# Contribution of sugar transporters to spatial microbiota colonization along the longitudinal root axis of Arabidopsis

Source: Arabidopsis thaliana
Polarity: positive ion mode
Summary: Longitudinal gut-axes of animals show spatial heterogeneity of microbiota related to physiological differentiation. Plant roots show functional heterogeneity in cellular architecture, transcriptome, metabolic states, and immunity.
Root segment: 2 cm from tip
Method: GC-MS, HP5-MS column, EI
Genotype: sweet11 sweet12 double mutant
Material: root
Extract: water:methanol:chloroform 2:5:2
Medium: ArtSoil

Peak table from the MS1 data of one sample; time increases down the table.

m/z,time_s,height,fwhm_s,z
204.0,668,1.4e3,2,-
268.0,669,2.6e3,2,-
282.0,669,1.4e3,3,-
267.0,670,4.2e3,2,-
349.1,670,2.3e3,2,1
369.2,670,2.7e3,2,1
217.1,670,2.1e3,2,-
341.9,670,1.4e3,2,-
341.0,671,3.3e3,2,-
355.1,671,2.5e3,2,1
222.0,671,2.1e3,2,-
221.0,671,7.0e3,2,-
517.2,671,1.6e3,2,1
114.0,672,2.4e3,2,-
209.0,673,1.9e3,6,-
176.0,674,4.5e3,2,-
128.0,674,2.4e3,3,-
217.1,674,8.0e3,2,-
205.0,675,1.7e3,1,-
143.0,675,1.6e3,4,-
116.0,675,1.5e3,4,-
117.0,675,9.8e3,2,1
306.1,675,6.3e3,2,1
142.0,675,3.9e3,2,-
292.1,675,3.8e3,2,1
163.0,675,3.7e3,2,-
70.0,675,3.3e3,2,-
334.1,675,3.3e3,2,-
172.0,675,2.7e3,2,-
115.0,675,2.6e3,3,-
221.0,675,2.2e3,2,-
133.0,675,8.6e3,3,-
216.0,675,5.6e3,2,-
132.0,675,2.9e3,3,-
245.0,675,2.3e3,2,-
349.2,675,2.3e3,2,1
244.0,675,2.1e3,2,-
160.0,675,1.8e3,2,-
98.0,675,1.4e3,3,-
206.0,675,1.7e3,2,-
99.0,675,1.7e3,3,-
72.1,676,4.5e3,3,-
228.0,676,2.1e3,2,-
140.0,676,4.9e3,2,-
214.0,676,2.5e3,2,-
86.0,676,2.2e3,3,-
93.7,676,1.9e3,2,-
71.0,676,1.5e3,3,-
121.5,676,6.2e3,2,-
154.0,676,2.9e3,2,-
112.0,676,2.1e3,2,-
67.0,676,1.7e3,3,-
141.0,676,1.6e3,3,-
61.0,676,2.6e3,4,-
273.0,676,1.8e3,2,-
146.0,677,3.4e3,2,-
93.1,677,1.5e3,3,-
82.0,677,1.4e3,4,-
237.1,677,2.8e3,1,-
283.1,677,2.2e3,2,1
173.0,677,1.4e3,2,-
159.0,677,2.3e3,3,-
171.0,677,1.5e3,3,-
248.0,677,1.4e3,2,-
276.1,677,4.4e3,2,1
83.0,677,2.0e3,4,-
186.0,677,4.6e3,2,1
224.0,677,1.7e3,1,-
297.1,677,2.3e3,1,1
139.0,678,1.5e3,2,-
221.1,680,7.1e3,2,1
86.0,680,2.8e3,2,-
341.0,680,2.4e3,2,1
355.0,680,2.3e3,2,1
246.1,680,2.2e3,2,-
142.0,680,1.8e3,2,-
172.0,680,1.8e3,2,-
304.2,680,1.1e4,2,1
216.0,680,2.4e3,2,-
143.0,680,2.3e3,2,-
71.0,681,1.6e3,5,-
125.0,683,1.6e3,2,-
211.0,683,1.6e3,2,-
217.1,683,4.0e3,2,-
96.1,683,3.8e3,2,-
145.0,683,1.8e3,2,-
143.0,683,1.0e4,2,-
87.0,683,3.2e3,2,-
144.0,683,2.7e3,2,-
185.0,683,2.0e3,3,-
252.0,683,2.0e3,2,-
101.0,683,1.6e3,2,-
81.0,683,1.5e3,2,-
227.1,683,1.5e3,2,-
115.1,683,1.2e4,2,-
131.0,683,1.2e4,2,-
139.1,683,1.1e4,2,-
216.1,683,8.7e3,2,-
109.1,683,8.4e3,2,-
132.0,683,7.6e3,2,-
215.1,683,5.3e3,2,-
201.1,683,3.5e3,2,1
116.0,683,3.2e3,2,-
84.0,683,3.0e3,2,-
141.0,683,2.5e3,2,-
140.0,683,2.0e3,2,-
228.1,683,2.0e3,2,-
121.0,683,2.0e3,2,-
110.0,683,1.9e3,3,-
257.1,683,1.7e3,3,-
133.0,684,4.7e3,3,-
95.1,684,4.0e3,2,-
72.0,684,3.7e3,3,-
85.1,684,3.2e3,2,-
129.1,684,2.9e3,2,-
61.0,684,2.0e3,4,-
92.9,684,1.7e3,4,-
127.0,684,9.9e3,166,-
100.0,684,3.2e3,2,-
171.0,684,6.1e3,2,-
329.1,684,1.8e3,2,-
199.0,684,1.7e3,2,-
172.0,684,1.7e3,2,-
206.0,684,1.4e3,2,-
212.1,686,1.6e3,2,-
341.0,687,2.3e3,2,-
355.0,687,2.2e3,2,-
221.1,688,9.7e3,2,1
107.0,688,2.7e3,34,-
128.0,688,1.6e3,4,-
205.0,688,1.4e3,2,-
278.2,688,1.1e4,2,1
247.1,688,1.5e3,2,1
295.0,688,1.4e3,2,-
243.1,689,3.2e3,2,1
112.0,690,1.4e3,2,-
327.1,691,2.3e3,1,1
211.0,691,2.0e3,1,1
342.1,691,1.0e4,1,1
447.1,692,2.1e3,2,-
292.1,692,5.8e3,2,1
146.0,692,1.8e3,2,-
205.1,692,3.0e3,2,-
220.0,692,2.9e3,2,-
231.1,692,3.0e3,2,-
217.1,692,2.4e3,2,-
83.0,693,4.0e3,2,-
143.0,693,1.6e3,4,-
317.1,693,1.8e3,2,1
191.0,693,4.4e3,2,-
243.2,696,5.6e3,2,1
281.0,697,5.5e3,2,-
283.0,697,1.6e3,2,-
205.0,697,1.4e3,2,-
295.1,698,1.3e4,1,1
341.0,698,8.7e3,2,1
355.1,698,8.5e3,1,1
267.0,698,4.2e3,3,-
324.9,698,3.5e3,2,1
268.0,698,1.6e3,3,-
282.0,698,2.3e3,3,-
326.9,698,1.6e3,3,-
129.0,698,1.6e3,4,-
219.1,698,2.4e3,2,-
193.0,698,2.3e3,2,1
83.0,699,3.8e3,2,-
159.0,699,2.1e3,2,-
143.0,700,1.5e3,4,-
215.1,700,1.9e3,2,-
244.0,701,1.4e3,2,-
217.0,701,1.1e4,1,1
220.1,701,2.4e3,2,-
292.1,702,3.9e3,2,1
205.0,702,2.7e3,2,-
102.0,702,1.7e3,3,-
204.0,702,6.6e3,2,-
160.0,702,2.4e3,2,-
383.2,704,3.4e3,2,1
83.0,704,2.8e3,2,-
169.0,704,3.6e3,2,-
201.0,704,1.9e3,2,-
153.0,704,1.5e3,2,-
447.0,705,1.6e3,2,-
129.0,705,2.8e3,2,-
198.0,705,2.0e3,2,-
257.0,706,1.5e3,2,-
156.0,706,1.7e3,3,-
235.0,707,1.4e3,2,-
70.1,707,4.2e3,2,-
110.0,707,4.1e3,2,-
224.0,707,2.9e3,2,1
259.0,707,1.4e3,2,-
130.0,708,8.0e3,3,-
299.0,708,2.8e3,2,1
146.1,708,6.2e3,2,-
132.1,708,5.9e3,2,-
103.0,708,4.7e3,2,-
102.0,708,3.1e3,2,-
115.0,708,2.9e3,3,-
116.0,708,2.7e3,2,-
205.0,708,1.5e3,3,-
65.0,708,1.4e3,2,-
92.0,708,1.4e3,2,-
250.1,708,8.9e3,2,1
91.0,708,7.3e3,2,-
84.0,708,6.5e3,2,-
105.0,708,5.8e3,2,-
117.0,708,4.2e3,3,-
104.1,708,3.5e3,2,-
144.0,708,2.1e3,2,-
159.0,708,2.0e3,2,-
106.0,708,1.7e3,6,-
118.0,709,2.5e3,2,-
114.0,709,1.8e3,2,-
71.0,709,1.8e3,3,-
144.1,709,1.6e3,2,-
88.9,709,1.4e3,7,-
153.0,709,2.7e3,2,-
83.1,709,2.3e3,3,-
227.0,709,1.4e3,2,-
134.0,709,7.8e3,4,-
100.0,709,2.8e3,3,-
243.1,709,2.5e3,2,-
354.1,709,1.4e3,2,-
187.0,709,1.4e3,2,-
272.1,710,1.0e4,2,1
369.1,710,8.1e3,2,1
235.1,711,1.7e3,2,1
85.0,713,1.7e3,2,-
71.0,713,1.8e3,2,-
159.1,716,6.9e3,2,1
116.0,716,3.7e3,2,-
177.0,716,2.2e3,2,-
307.1,716,2.2e3,2,-
150.0,716,1.9e3,4,-
231.1,716,1.4e3,2,-
205.1,716,6.2e3,2,-
234.0,716,4.0e3,2,-
118.0,716,1.6e3,4,-
117.0,716,7.3e3,4,-
306.1,716,6.7e3,2,-
206.0,716,1.6e3,2,-
71.0,717,2.4e3,3,-
218.0,717,1.5e3,4,-
373.0,717,1.5e3,1,1
129.0,718,3.2e3,2,-
81.0,718,1.8e3,2,-
155.1,718,1.1e4,2,-
125.0,718,6.9e3,2,-
173.1,718,5.3e3,2,1
204.1,718,2.0e3,2,-
199.0,718,2.0e3,2,1
171.0,718,1.8e3,2,-
83.0,718,1.4e3,3,-
289.1,718,5.1e3,2,1
97.0,718,3.3e3,2,-
186.0,718,2.6e3,2,-
221.0,719,1.8e3,5,-
227.0,719,1.7e3,2,-
217.1,721,3.1e3,6,-
158.0,721,1.4e3,2,-
157.0,722,5.2e3,2,-
156.1,722,1.2e4,2,-
348.1,722,2.0e3,2,1
245.0,722,1.7e3,2,1
327.1,723,3.5e3,2,-
254.0,723,1.9e3,2,-
328.0,723,1.5e3,1,-
210.9,723,1.7e3,5,-
244.0,724,1.8e3,3,-
295.1,724,1.8e3,2,1
142.1,728,2.4e3,2,-
70.0,728,1.4e3,3,-
114.0,731,2.7e3,2,-
132.0,731,2.7e3,2,-
115.0,731,2.6e3,3,-
203.0,731,2.2e3,2,-
205.0,731,2.0e3,2,-
159.0,731,1.9e3,1,-
321.1,731,1.4e3,2,-
84.1,731,1.3e4,2,1
129.0,731,1.1e4,2,-
218.1,731,1.0e4,2,1
100.0,731,8.4e3,2,-
133.0,731,7.2e3,2,-
204.1,731,7.0e3,2,-
258.1,731,6.3e3,2,-
221.1,731,3.9e3,2,1
140.0,731,3.6e3,2,-
274.1,731,3.0e3,2,-
113.0,731,2.4e3,2,-
214.0,731,1.9e3,2,-
135.0,731,1.7e3,7,-
116.0,731,1.7e3,2,-
155.0,731,1.4e3,2,-
102.0,731,1.4e3,2,-
363.2,731,7.6e3,2,1
320.1,731,2.5e3,2,-
174.1,731,2.5e3,2,-
101.0,731,2.2e3,3,-
202.0,731,2.1e3,2,-
150.0,731,2.0e3,2,-
259.1,731,1.9e3,2,-
72.0,731,3.3e3,3,-
282.0,733,4.1e3,2,1
267.1,734,1.3e4,2,1
223.1,734,9.5e3,2,1
193.0,734,6.6e3,2,1
262.1,734,2.9e3,2,-
116.0,735,1.5e3,2,-
217.1,735,2.5e3,3,-
61.0,736,5.9e3,3,-
83.0,736,2.9e3,2,-
218.1,737,5.6e3,2,1
110.0,737,4.2e3,2,-
192.1,737,3.4e3,2,-
82.0,737,2.0e3,2,-
170.0,737,1.5e3,2,-
136.0,737,1.5e3,2,-
96.1,737,7.9e3,2,-
185.1,737,3.6e3,2,1
138.1,737,3.3e3,2,-
94.0,737,1.6e3,2,-
80.0,737,2.6e3,19,-
97.0,737,2.0e3,4,-
108.0,737,2.1e3,2,-
146.1,740,1.7e3,3,-
188.0,740,5.6e3,2,-
216.0,740,2.4e3,2,-
189.0,740,1.7e3,1,-
303.1,740,1.6e3,1,-
231.1,740,1.6e3,2,-
204.0,740,1.5e3,2,-
86.0,741,1.5e3,3,-
174.1,741,1.1e4,2,1
197.0,741,2.0e3,2,-
89.0,741,1.5e3,4,-
397.2,742,6.8e3,2,1
377.1,742,4.3e3,2,1
226.1,743,3.4e3,2,1
84.0,743,1.8e3,3,-
146.1,743,2.0e3,2,-
66.9,743,1.8e3,3,-
132.0,743,1.2e4,2,-
129.0,743,1.0e4,2,-
201.1,743,2.2e3,2,-
95.0,743,2.1e3,2,-
83.0,743,1.7e3,3,-
143.0,743,1.6e3,2,-
81.0,743,1.5e3,2,-
159.0,743,1.4e3,2,-
145.0,743,7.0e3,2,-
173.0,743,2.4e3,2,-
116.0,743,2.1e3,2,-
213.1,743,1.8e3,2,-
272.1,743,1.7e3,2,-
98.0,743,1.6e3,2,-
229.1,743,1.6e3,2,-
99.0,744,1.4e3,2,-
146.0,746,1.6e3,2,-
218.0,746,1.4e3,2,-
116.0,746,2.2e3,2,-
214.2,747,6.4e3,2,1
591.2,748,4.4e3,2,1
429.1,748,2.5e3,2,-
593.2,748,2.0e3,2,1
277.0,748,1.9e3,1,-
271.0,749,3.3e3,2,1
119.0,750,1.9e3,3,-
405.0,750,3.4e3,2,1
191.9,750,2.1e3,2,-
249.9,750,1.6e3,2,-
131.0,750,1.0e4,3,-
133.0,750,8.6e3,2,-
191.0,750,8.0e3,2,-
265.0,750,6.0e3,2,1
193.0,750,4.9e3,2,-
457.0,750,3.7e3,2,1
491.1,750,2.8e3,2,1
189.0,750,2.6e3,2,-
579.2,750,2.3e3,2,1
150.0,750,1.8e3,3,-
163.0,750,1.4e3,2,-
417.0,750,1.1e4,2,1
341.0,750,1.1e4,3,1
339.0,750,9.5e3,2,1
325.0,750,9.3e3,2,-
399.0,750,8.7e3,2,1
205.0,750,7.2e3,2,1
245.1,750,5.1e3,2,1
577.2,750,5.0e3,2,-
117.0,750,4.9e3,3,-
386.9,750,4.8e3,2,1
249.0,750,4.8e3,2,-
490.1,750,4.6e3,2,-
250.9,750,4.4e3,2,1
295.0,750,4.4e3,4,1
145.0,750,4.1e3,2,-
473.0,750,4.0e3,2,1
383.0,750,3.9e3,2,-
